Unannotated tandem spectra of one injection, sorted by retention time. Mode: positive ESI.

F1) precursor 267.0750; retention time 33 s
(121.094,265)
(155.028,362)
(176.051,999)
(186.780,156)
(191.167,161)
(195.012,310)
(202.092,115)
(203.080,755)
(205.089,202)
(211.091,534)
(224.090,281)
(225.024,237)
(225.074,418)
(226.133,161)
(232.132,309)
(250.182,155)
(251.117,143)
(251.150,260)
(252.050,305)
(253.094,161)
(254.085,222)
(267.072,900)

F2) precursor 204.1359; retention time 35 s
(60.082,356)
(102.093,623)
(124.026,194)
(146.092,529)
(162.126,580)
(187.985,821)
(188.903,367)
(204.139,999)

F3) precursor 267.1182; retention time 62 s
(79.941,92)
(118.995,141)
(122.993,222)
(125.009,84)
(175.986,119)
(179.047,124)
(181.065,81)
(191.008,206)
(192.017,123)
(193.029,200)
(205.062,93)
(209.022,999)
(209.945,99)
(210.026,272)
(212.028,82)
(221.053,154)
(224.995,102)
(233.055,75)
(239.053,98)
(249.053,305)
(250.059,84)
(250.987,91)

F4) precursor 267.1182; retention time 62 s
(68.953,65)
(89.011,119)
(122.991,153)
(123.993,94)
(141.001,120)
(146.918,195)
(149.041,87)
(160.058,68)
(165.038,112)
(179.047,645)
(180.054,203)
(191.013,164)
(191.053,188)
(194.031,150)
(203.048,90)
(209.022,999)
(210.024,275)
(221.059,172)
(225.061,120)
(241.046,92)
(249.052,458)
(250.943,109)

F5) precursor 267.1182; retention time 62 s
(55.893,622)
(58.033,622)
(72.982,408)
(74.999,200)
(82.937,763)
(97.016,999)
(105.022,786)
(117.997,334)
(120.980,318)
(131.008,207)
(132.004,408)
(138.047,423)
(139.040,480)
(153.024,621)
(154.009,599)
(154.928,390)
(155.006,584)
(167.014,481)
(178.015,327)
(182.027,426)
(207.033,324)
(221.049,478)

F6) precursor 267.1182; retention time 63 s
(67.011,182)
(116.057,105)
(141.987,62)
(152.997,176)
(158.005,112)
(161.035,45)
(163.091,78)
(177.041,55)
(179.016,97)
(179.049,325)
(180.049,118)
(191.014,110)
(193.065,40)
(203.056,61)
(209.023,999)
(210.025,264)
(221.057,78)
(237.042,43)
(249.053,126)
(250.047,120)

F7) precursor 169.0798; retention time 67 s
(79.007,202)
(81.023,718)
(82.026,153)
(85.020,165)
(99.032,115)
(109.017,999)
(110.022,130)
(110.997,553)
(113.887,118)
(122.975,93)
(123.031,738)
(124.980,94)
(141.040,181)

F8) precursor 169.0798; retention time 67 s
(51.902,63)
(52.999,140)
(54.976,155)
(55.013,106)
(59.887,120)
(64.996,190)
(79.010,44)
(80.010,169)
(88.995,125)
(100.993,78)
(113.994,43)
(115.004,999)
(116.003,342)
(123.032,121)
(126.987,63)
(127.004,57)
(130.006,70)
(141.006,69)
(142.014,88)

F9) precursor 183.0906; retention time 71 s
(69.028,67)
(70.021,692)
(70.911,66)
(71.039,95)
(81.029,51)
(84.981,48)
(86.049,190)
(86.997,60)
(95.038,54)
(98.014,54)
(109.010,85)
(110.009,137)
(111.932,61)
(125.007,78)
(138.076,999)
(139.032,57)
(140.078,76)
(143.062,134)
(154.925,93)
(155.103,544)
(157.062,43)
(167.016,182)

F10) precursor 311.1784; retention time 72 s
(79.007,871)
(79.977,562)
(123.023,447)
(131.018,631)
(137.002,767)
(169.003,423)
(169.029,435)
(172.012,429)
(176.996,368)
(182.036,432)
(196.070,366)
(220.967,390)
(229.933,994)
(239.069,577)
(239.085,999)
(244.239,430)
(253.079,461)
(255.003,827)
(255.101,876)
(269.019,561)
(293.077,714)
(294.126,614)

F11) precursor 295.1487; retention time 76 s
(99.077,41)
(123.043,78)
(179.069,54)
(179.108,57)
(209.112,50)
(210.118,56)
(222.105,49)
(237.110,999)
(238.114,124)
(239.125,77)
(277.138,128)
(295.151,776)

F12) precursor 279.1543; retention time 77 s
(133.014,94)
(139.061,44)
(152.037,68)
(221.059,999)
(222.061,152)
(224.986,40)
(225.063,52)
(263.105,51)

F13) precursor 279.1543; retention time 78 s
(56.900,399)
(59.028,285)
(64.998,434)
(67.013,636)
(77.991,552)
(79.007,356)
(81.024,713)
(84.005,619)
(93.010,485)
(109.017,524)
(112.975,289)
(114.969,260)
(118.995,350)
(123.028,618)
(135.025,272)
(136.971,849)
(143.985,358)
(154.926,446)
(169.023,574)
(181.021,999)
(182.023,450)
(218.103,305)

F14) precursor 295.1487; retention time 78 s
(56.994,116)
(72.982,139)
(98.994,117)
(99.032,90)
(122.991,107)
(123.998,143)
(133.015,148)
(145.048,85)
(167.014,123)
(173.039,90)
(178.037,133)
(181.029,120)
(206.070,140)
(213.026,105)
(219.045,139)
(221.057,280)
(224.070,87)
(237.053,999)
(237.091,227)
(238.059,161)
(239.069,186)
(270.029,146)

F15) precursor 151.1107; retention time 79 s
(52.998,146)
(55.014,603)
(58.024,220)
(67.011,505)
(68.990,121)
(69.028,330)
(76.980,204)
(76.994,168)
(79.010,409)
(81.023,999)
(82.026,152)
(91.009,324)
(92.009,138)
(93.027,122)
(95.041,419)
(95.992,158)
(103.005,129)
(105.021,659)
(106.948,187)
(106.998,145)
(109.019,164)
(136.035,137)

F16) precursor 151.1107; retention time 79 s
(50.985,427)
(52.998,210)
(54.001,233)
(55.014,681)
(56.016,320)
(62.977,140)
(64.996,149)
(67.012,197)
(70.022,174)
(76.994,984)
(78.005,227)
(79.011,259)
(80.013,226)
(81.024,214)
(91.010,999)
(92.013,555)
(95.032,115)
(96.009,250)
(106.026,162)
(109.024,248)
(117.022,193)
(125.995,167)

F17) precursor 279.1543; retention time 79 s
(97.018,181)
(99.879,161)
(123.027,109)
(137.043,249)
(139.020,158)
(143.019,293)
(161.039,122)
(163.055,116)
(165.907,186)
(167.054,141)
(177.069,239)
(191.086,126)
(194.065,130)
(218.063,217)
(221.063,999)
(222.053,223)
(222.067,116)
(223.077,335)
(236.073,212)
(237.036,352)
(263.078,227)
(263.115,527)

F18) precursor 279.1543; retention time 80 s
(75.000,76)
(97.015,72)
(111.030,87)
(119.030,109)
(122.990,247)
(135.030,77)
(137.046,126)
(137.961,95)
(147.064,124)
(169.027,137)
(177.030,61)
(177.070,114)
(191.048,77)
(192.999,72)
(195.937,76)
(197.037,97)
(205.023,86)
(205.068,73)
(221.060,999)
(222.062,173)
(223.078,148)
(237.087,108)

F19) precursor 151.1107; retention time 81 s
(55.014,309)
(56.991,174)
(68.955,202)
(69.025,355)
(69.991,167)
(76.988,121)
(79.006,500)
(80.003,132)
(81.023,999)
(83.001,202)
(91.010,285)
(92.006,185)
(93.024,349)
(95.002,166)
(95.040,217)
(98.997,193)
(105.020,157)
(106.014,169)
(109.016,474)
(110.030,122)
(111.029,134)
(133.010,149)

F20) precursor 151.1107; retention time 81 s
(50.982,240)
(51.992,497)
(52.999,158)
(54.988,601)
(55.014,843)
(56.899,258)
(64.994,584)
(67.012,664)
(68.954,149)
(76.993,999)
(79.006,472)
(81.011,169)
(81.024,675)
(89.984,333)
(91.007,820)
(93.021,566)
(95.008,265)
(116.010,299)
(125.057,173)

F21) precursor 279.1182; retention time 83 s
(60.037,304)
(66.001,229)
(86.996,114)
(97.016,190)
(110.956,362)
(122.991,137)
(123.062,193)
(125.045,220)
(139.021,115)
(163.016,138)
(165.039,332)
(167.011,120)
(183.057,134)
(191.047,620)
(199.083,140)
(221.058,827)
(223.077,999)
(224.073,200)
(233.058,169)
(261.051,154)
(262.126,152)
(263.009,154)

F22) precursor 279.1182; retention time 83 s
(55.014,917)
(67.014,426)
(79.007,236)
(82.967,427)
(93.020,999)
(93.990,367)
(95.037,260)
(105.018,433)
(106.027,352)
(107.036,437)
(116.946,809)
(119.036,226)
(133.007,703)
(135.027,282)
(140.993,381)
(153.000,564)
(158.050,227)
(161.089,226)
(173.019,320)
(190.021,360)
(191.047,334)
(207.032,369)

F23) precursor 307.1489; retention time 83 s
(56.993,359)
(60.011,247)
(83.000,257)
(98.993,281)
(109.010,320)
(123.031,299)
(124.068,239)
(162.072,336)
(191.062,265)
(193.033,962)
(193.950,263)
(194.023,453)
(219.076,259)
(221.062,649)
(221.099,365)
(233.075,455)
(247.039,266)
(251.030,999)
(251.070,270)
(252.074,490)
(291.099,296)
(292.098,236)

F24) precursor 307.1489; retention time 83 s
(95.001,117)
(111.029,103)
(122.992,157)
(123.030,99)
(133.051,134)
(138.951,137)
(145.045,91)
(161.040,223)
(193.033,191)
(219.075,113)
(219.092,89)
(221.060,298)
(231.047,112)
(233.058,175)
(247.041,190)
(247.108,120)
(249.052,353)
(251.033,130)
(251.068,999)
(253.080,102)
(289.085,152)
(291.098,174)

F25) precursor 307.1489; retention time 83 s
(59.009,999)
(68.009,326)
(80.011,734)
(83.001,416)
(83.038,344)
(91.005,674)
(93.024,484)
(95.001,340)
(95.036,787)
(109.013,526)
(111.028,325)
(122.053,320)
(133.047,513)
(133.982,296)
(144.037,370)
(161.088,310)
(163.054,518)
(167.952,455)
(201.034,390)
(220.022,333)
(267.996,285)
(289.077,517)

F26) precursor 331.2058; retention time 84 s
(79.008,564)
(98.991,999)
(123.027,274)
(126.018,706)
(137.040,305)
(146.015,563)
(195.045,512)
(211.048,924)
(213.031,290)
(219.050,351)
(220.084,987)
(222.089,450)
(232.070,456)
(272.923,601)
(273.021,811)
(274.084,336)
(286.966,656)
(297.140,377)
(299.130,280)
(303.063,636)
(313.038,305)
(314.122,454)

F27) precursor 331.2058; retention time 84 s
(83.038,264)
(121.059,254)
(122.989,288)
(123.032,677)
(137.040,999)
(146.022,347)
(149.068,219)
(152.032,294)
(159.063,372)
(176.054,423)
(189.073,242)
(194.022,215)
(221.049,220)
(226.112,307)
(239.095,547)
(258.081,229)
(259.072,249)
(264.011,242)
(277.091,275)
(313.063,234)
(315.099,272)
(316.165,319)

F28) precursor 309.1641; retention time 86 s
(83.043,384)
(111.030,556)
(113.010,377)
(125.044,394)
(146.009,295)
(155.019,291)
(163.058,364)
(181.025,496)
(193.065,300)
(195.043,499)
(203.080,357)
(207.044,459)
(221.060,997)
(221.100,414)
(235.075,646)
(235.107,304)
(239.031,306)
(249.114,337)
(251.065,999)
(284.137,309)
(291.099,415)
(291.136,489)

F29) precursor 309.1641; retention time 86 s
(58.025,288)
(59.006,377)
(60.011,257)
(69.028,457)
(122.989,301)
(129.975,263)
(146.004,991)
(147.987,709)
(151.023,345)
(161.040,248)
(181.028,307)
(196.079,271)
(221.059,999)
(221.095,610)
(222.058,258)
(251.069,549)
(253.046,653)
(253.086,297)
(255.085,213)
(275.026,703)
(275.043,434)
(276.027,212)

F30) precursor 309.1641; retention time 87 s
(58.022,801)
(59.027,614)
(72.890,630)
(81.023,619)
(83.995,470)
(92.003,423)
(93.022,569)
(95.039,335)
(107.980,591)
(108.038,340)
(112.922,373)
(120.991,509)
(121.048,334)
(127.997,536)
(129.003,357)
(129.974,363)
(144.043,587)
(146.006,999)
(147.988,519)
(221.015,775)
(235.032,345)
(253.047,368)

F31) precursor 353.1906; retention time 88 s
(88.065,307)
(97.018,179)
(122.993,295)
(138.006,167)
(142.071,158)
(165.031,167)
(168.989,179)
(170.066,119)
(181.030,999)
(183.004,119)
(185.029,281)
(195.046,732)
(218.065,121)
(223.044,189)
(241.049,135)
(252.103,158)
(279.106,237)
(301.120,213)
(307.028,127)
(335.137,318)
(335.199,118)
(336.130,197)

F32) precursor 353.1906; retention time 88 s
(111.026,112)
(122.990,874)
(137.006,300)
(139.063,96)
(169.028,71)
(181.029,999)
(182.036,96)
(193.027,63)
(195.044,654)
(196.040,67)
(203.046,91)
(221.062,75)
(223.039,196)
(225.903,73)
(232.040,74)
(235.069,138)
(236.073,83)
(267.091,75)
(279.097,91)
(295.094,121)
(295.124,76)
(297.122,66)

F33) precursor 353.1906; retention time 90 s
(94.999,182)
(110.995,173)
(121.012,178)
(122.989,561)
(123.997,117)
(135.028,210)
(159.048,135)
(169.028,101)
(179.014,117)
(179.055,99)
(181.031,999)
(183.009,208)
(195.045,237)
(205.099,118)
(221.057,143)
(223.070,104)
(281.083,173)
(295.094,410)
(295.134,212)
(297.131,100)
(337.165,115)
(353.187,324)

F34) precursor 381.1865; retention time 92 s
(59.007,999)
(106.983,198)
(110.993,305)
(111.027,189)
(119.038,258)
(122.991,228)
(123.030,346)
(123.062,202)
(125.007,238)
(133.046,196)
(135.032,227)
(147.984,216)
(149.046,220)
(152.025,223)
(152.989,346)
(161.037,268)
(179.012,199)
(195.051,222)
(214.866,228)
(233.023,323)
(236.073,322)
(293.104,227)

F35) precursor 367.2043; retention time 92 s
(56.995,137)
(59.008,999)
(117.040,198)
(122.995,104)
(123.029,67)
(137.009,93)
(137.041,85)
(138.012,65)
(177.036,73)
(179.048,67)
(181.027,234)
(193.028,103)
(197.021,89)
(223.074,167)
(228.997,61)
(253.086,60)
(279.108,58)
(295.096,73)
(309.112,253)
(349.139,58)
(351.162,92)
(352.102,64)

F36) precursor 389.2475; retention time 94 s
(111.066,999)
(129.005,240)
(135.987,599)
(147.065,661)
(149.996,244)
(171.046,106)
(185.058,154)
(207.086,189)
(209.054,626)
(211.041,170)
(229.011,184)
(239.111,536)
(259.033,505)
(281.107,98)
(317.971,345)
(319.149,236)
(328.219,189)
(347.169,318)
(352.134,206)
(355.160,272)
(362.243,222)
(373.112,417)

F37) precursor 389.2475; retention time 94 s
(122.991,356)
(123.031,779)
(125.004,345)
(125.041,277)
(139.023,450)
(147.061,390)
(163.024,453)
(208.073,381)
(211.002,295)
(231.083,406)
(249.053,742)
(261.128,456)
(285.139,324)
(289.124,471)
(293.113,264)
(305.125,357)
(331.101,451)
(333.074,304)
(333.116,999)
(333.146,653)
(335.124,291)
(335.344,527)

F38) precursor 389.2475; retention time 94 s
(56.990,707)
(90.008,320)
(95.006,301)
(95.036,281)
(97.014,454)
(98.046,412)
(107.040,279)
(109.049,671)
(123.032,718)
(130.032,905)
(139.031,272)
(204.087,425)
(225.067,281)
(235.041,276)
(235.080,451)
(287.111,274)
(333.068,524)
(333.112,425)
(334.111,370)
(335.126,999)
(346.087,289)
(373.146,284)

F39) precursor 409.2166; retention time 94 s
(59.006,738)
(97.015,332)
(99.000,580)
(99.030,332)
(123.031,311)
(173.078,332)
(175.083,311)
(179.048,470)
(181.029,525)
(205.061,440)
(211.039,410)
(223.041,601)
(240.043,419)
(251.073,999)
(253.076,386)
(293.114,381)
(301.124,494)
(307.091,409)
(311.145,312)
(315.098,513)
(351.161,349)
(392.193,418)

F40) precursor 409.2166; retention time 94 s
(57.029,111)
(71.004,77)
(83.005,92)
(95.038,74)
(97.015,88)
(148.025,77)
(161.999,295)
(165.032,77)
(174.037,189)
(181.031,76)
(189.060,304)
(190.069,113)
(218.062,372)
(246.128,165)
(274.125,999)
(275.128,121)
(292.134,146)
(293.077,92)
(352.127,81)
(353.152,81)
(353.174,117)
(391.150,91)

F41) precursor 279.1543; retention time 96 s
(81.022,226)
(83.038,187)
(110.991,174)
(121.051,208)
(123.027,411)
(124.966,256)
(133.048,173)
(137.010,270)
(137.042,204)
(163.985,335)
(183.047,199)
(190.937,209)
(201.080,166)
(206.025,186)
(219.079,289)
(221.060,999)
(222.060,436)
(223.034,183)
(223.078,354)
(238.097,177)
(239.126,286)
(263.106,161)

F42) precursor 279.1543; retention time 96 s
(67.010,419)
(69.026,455)
(70.967,541)
(76.994,623)
(83.002,824)
(93.023,420)
(94.015,489)
(104.055,959)
(105.019,893)
(120.039,600)
(122.052,483)
(122.996,387)
(123.030,631)
(124.028,343)
(124.918,520)
(132.027,999)
(133.051,416)
(139.996,631)
(145.045,510)
(145.970,786)
(155.031,500)
(161.039,354)

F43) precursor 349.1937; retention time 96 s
(72.039,293)
(113.010,565)
(122.991,367)
(124.003,287)
(141.041,320)
(144.030,333)
(179.015,303)
(179.055,321)
(181.029,741)
(193.028,783)
(195.047,288)
(199.090,260)
(211.038,883)
(237.053,471)
(243.115,277)
(251.071,371)
(277.080,346)
(283.033,264)
(291.103,999)
(292.114,345)
(293.120,580)
(321.142,277)

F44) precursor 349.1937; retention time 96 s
(55.012,266)
(67.010,267)
(69.028,378)
(91.004,472)
(97.923,280)
(103.004,440)
(109.014,323)
(109.051,424)
(119.040,284)
(120.926,316)
(121.010,468)
(122.990,999)
(123.030,741)
(125.041,312)
(131.029,255)
(138.931,254)
(150.081,272)
(150.986,328)
(151.018,254)
(179.012,324)
(291.098,339)
(293.095,351)

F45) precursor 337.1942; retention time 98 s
(69.028,115)
(89.012,75)
(97.016,65)
(110.993,69)
(113.010,149)
(123.029,170)
(123.063,73)
(149.045,79)
(153.083,56)
(154.069,107)
(157.049,65)
(165.036,80)
(191.047,66)
(209.018,59)
(221.058,194)
(261.087,98)
(272.955,75)
(279.100,999)
(280.101,270)
(281.120,100)
(319.088,66)
(319.134,157)

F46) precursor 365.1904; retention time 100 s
(56.993,775)
(57.029,488)
(69.025,562)
(79.008,999)
(92.006,598)
(95.036,739)
(96.943,469)
(97.018,486)
(107.040,645)
(109.019,657)
(109.049,986)
(110.995,599)
(123.031,579)
(124.034,592)
(132.025,485)
(135.028,500)
(137.044,666)
(147.034,486)
(147.063,599)
(159.063,633)
(176.062,550)
(237.046,468)

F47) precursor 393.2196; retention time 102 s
(111.026,388)
(154.035,275)
(167.050,470)
(185.025,352)
(211.037,405)
(221.058,337)
(223.088,283)
(235.072,999)
(239.091,259)
(245.054,262)
(265.113,260)
(277.116,291)
(305.107,310)
(315.097,270)
(333.149,692)
(335.133,549)
(349.177,285)
(375.079,253)
(375.128,293)
(375.154,313)
(377.209,485)
(377.230,408)

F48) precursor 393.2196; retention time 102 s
(97.015,313)
(109.015,198)
(122.993,271)
(125.044,204)
(137.005,264)
(137.039,213)
(137.999,204)
(157.037,203)
(181.025,253)
(195.040,224)
(205.023,184)
(221.059,727)
(223.069,334)
(235.072,266)
(237.058,198)
(277.121,202)
(279.103,420)
(321.154,183)
(333.114,285)
(333.149,287)
(335.128,999)
(337.147,319)

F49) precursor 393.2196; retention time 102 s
(56.993,380)
(76.995,224)
(83.042,265)
(97.017,366)
(109.013,401)
(119.034,257)
(121.052,372)
(122.989,258)
(123.031,279)
(126.080,264)
(147.984,326)
(165.031,261)
(169.018,249)
(177.046,294)
(195.043,362)
(207.042,293)
(209.020,257)
(221.060,416)
(277.087,502)
(279.097,363)
(335.127,999)
(337.142,325)

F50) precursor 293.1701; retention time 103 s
(110.993,135)
(123.012,68)
(125.045,88)
(139.024,159)
(139.060,127)
(168.052,105)
(183.050,236)
(193.072,114)
(195.045,96)
(198.027,139)
(207.121,131)
(209.097,125)
(219.079,116)
(219.115,106)
(221.056,292)
(224.057,156)
(235.074,999)
(236.066,140)
(236.086,132)
(263.123,78)
(264.110,140)
(266.117,170)

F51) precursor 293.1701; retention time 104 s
(56.923,86)
(57.027,150)
(71.039,85)
(80.974,96)
(83.041,66)
(88.956,85)
(93.021,82)
(107.035,139)
(109.053,72)
(121.056,111)
(149.043,61)
(167.027,66)
(183.058,60)
(191.085,65)
(205.071,96)
(205.101,86)
(221.114,82)
(233.056,116)
(235.075,999)
(236.079,236)
(250.029,87)
(276.070,75)

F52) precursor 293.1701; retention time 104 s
(55.014,699)
(56.994,585)
(57.030,902)
(67.011,483)
(70.914,393)
(79.007,806)
(81.024,444)
(83.037,459)
(84.981,268)
(91.007,771)
(93.021,836)
(106.997,999)
(109.048,379)
(109.933,337)
(117.021,307)
(120.980,270)
(123.028,541)
(148.067,285)
(154.030,365)
(174.032,695)
(178.018,660)
(179.092,306)

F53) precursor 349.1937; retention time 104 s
(81.022,114)
(89.012,130)
(97.020,86)
(107.033,96)
(113.010,80)
(122.993,88)
(124.031,93)
(137.041,121)
(179.053,119)
(181.028,90)
(193.029,94)
(205.065,80)
(237.056,115)
(255.114,76)
(261.129,126)
(291.100,999)
(292.104,316)
(293.084,135)
(293.117,374)
(294.120,76)
(331.131,88)
(333.148,92)

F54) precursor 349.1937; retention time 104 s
(55.014,999)
(67.011,546)
(81.024,386)
(88.973,266)
(95.040,406)
(97.053,310)
(109.015,392)
(111.028,272)
(117.015,280)
(121.051,388)
(123.034,526)
(137.043,282)
(143.034,328)
(145.046,276)
(151.011,302)
(161.040,325)
(165.071,319)
(177.071,277)
(223.009,274)
(235.080,343)
(237.084,268)
(293.113,344)

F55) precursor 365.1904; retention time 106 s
(67.012,438)
(69.028,272)
(70.027,378)
(83.003,350)
(85.019,302)
(95.036,999)
(97.019,343)
(105.019,375)
(109.016,273)
(109.049,641)
(119.008,348)
(122.050,265)
(122.992,339)
(123.029,325)
(123.063,291)
(130.022,343)
(135.027,461)
(147.064,347)
(149.043,347)
(163.016,602)
(163.060,373)
(193.031,322)

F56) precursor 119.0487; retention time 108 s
(64.996,422)
(76.994,132)
(79.009,46)
(91.007,999)
(92.010,113)
(103.007,43)
(105.021,49)

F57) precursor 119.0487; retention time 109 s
(50.984,357)
(55.014,54)
(55.047,45)
(61.974,142)
(62.982,122)
(64.996,999)
(65.999,135)
(66.986,76)
(67.013,63)
(69.028,62)
(73.969,61)
(74.980,40)
(76.970,42)
(76.994,396)
(78.000,107)
(80.010,50)
(91.008,230)
(93.992,58)

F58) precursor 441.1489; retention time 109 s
(85.015,256)
(96.029,417)
(112.990,506)
(122.991,345)
(137.041,232)
(157.029,999)
(170.022,464)
(195.080,288)
(209.067,330)
(268.069,362)
(276.139,675)
(283.113,301)
(300.210,430)
(305.039,978)
(341.126,503)
(352.161,344)
(384.081,268)
(405.207,466)
(406.095,206)
(423.227,220)
(425.177,654)
(426.162,393)

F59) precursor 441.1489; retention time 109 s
(72.035,247)
(73.022,271)
(118.998,601)
(129.002,265)
(133.037,279)
(141.017,173)
(147.014,149)
(169.034,156)
(179.045,140)
(187.042,248)
(193.061,220)
(195.035,179)
(211.037,285)
(236.073,144)
(247.114,235)
(265.075,272)
(295.136,222)
(300.204,139)
(305.039,999)
(369.171,280)
(395.985,241)
(411.078,324)

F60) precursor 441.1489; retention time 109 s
(55.013,241)
(59.006,245)
(60.986,185)
(68.993,201)
(69.026,200)
(85.017,375)
(86.999,273)
(105.014,250)
(109.016,406)
(118.999,999)
(119.040,319)
(123.029,486)
(130.002,195)
(137.008,210)
(149.043,221)
(157.045,333)
(209.094,263)
(277.133,243)
(307.145,263)
(313.087,201)
(319.102,227)
(410.260,205)

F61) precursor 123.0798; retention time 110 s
(49.979,122)
(50.982,420)
(51.984,201)
(52.998,519)
(54.976,110)
(55.014,497)
(55.892,74)
(59.888,93)
(64.996,305)
(65.006,307)
(68.918,157)
(76.994,999)
(78.008,58)
(79.010,215)
(93.023,67)
(95.993,78)
(106.994,119)
(108.005,161)
(109.013,55)

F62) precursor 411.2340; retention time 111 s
(57.029,404)
(59.008,998)
(71.007,542)
(83.003,416)
(86.998,390)
(88.027,333)
(97.015,451)
(98.023,334)
(99.029,325)
(106.998,840)
(109.013,354)
(111.033,571)
(113.003,433)
(121.013,401)
(123.025,310)
(149.041,405)
(165.039,528)
(173.041,518)
(191.057,668)
(204.040,596)
(209.064,999)
(269.018,470)

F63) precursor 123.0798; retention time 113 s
(50.983,561)
(54.004,110)
(55.014,999)
(55.892,271)
(63.991,194)
(66.006,161)
(67.013,108)
(76.994,886)
(79.009,410)
(80.012,67)
(91.006,82)
(93.021,199)
(105.021,304)
(106.998,219)

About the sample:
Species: Antarctic bacteria
Acquired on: Agilent QTOF
Study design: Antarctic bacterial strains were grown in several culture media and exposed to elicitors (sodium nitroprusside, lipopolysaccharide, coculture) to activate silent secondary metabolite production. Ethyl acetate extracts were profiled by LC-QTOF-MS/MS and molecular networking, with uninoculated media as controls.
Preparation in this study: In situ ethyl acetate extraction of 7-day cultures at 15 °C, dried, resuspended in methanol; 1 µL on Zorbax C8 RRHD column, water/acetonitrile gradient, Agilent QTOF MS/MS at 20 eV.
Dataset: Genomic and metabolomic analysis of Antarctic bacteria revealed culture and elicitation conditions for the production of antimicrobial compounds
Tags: Metabolome, Antarctic, Bacteria
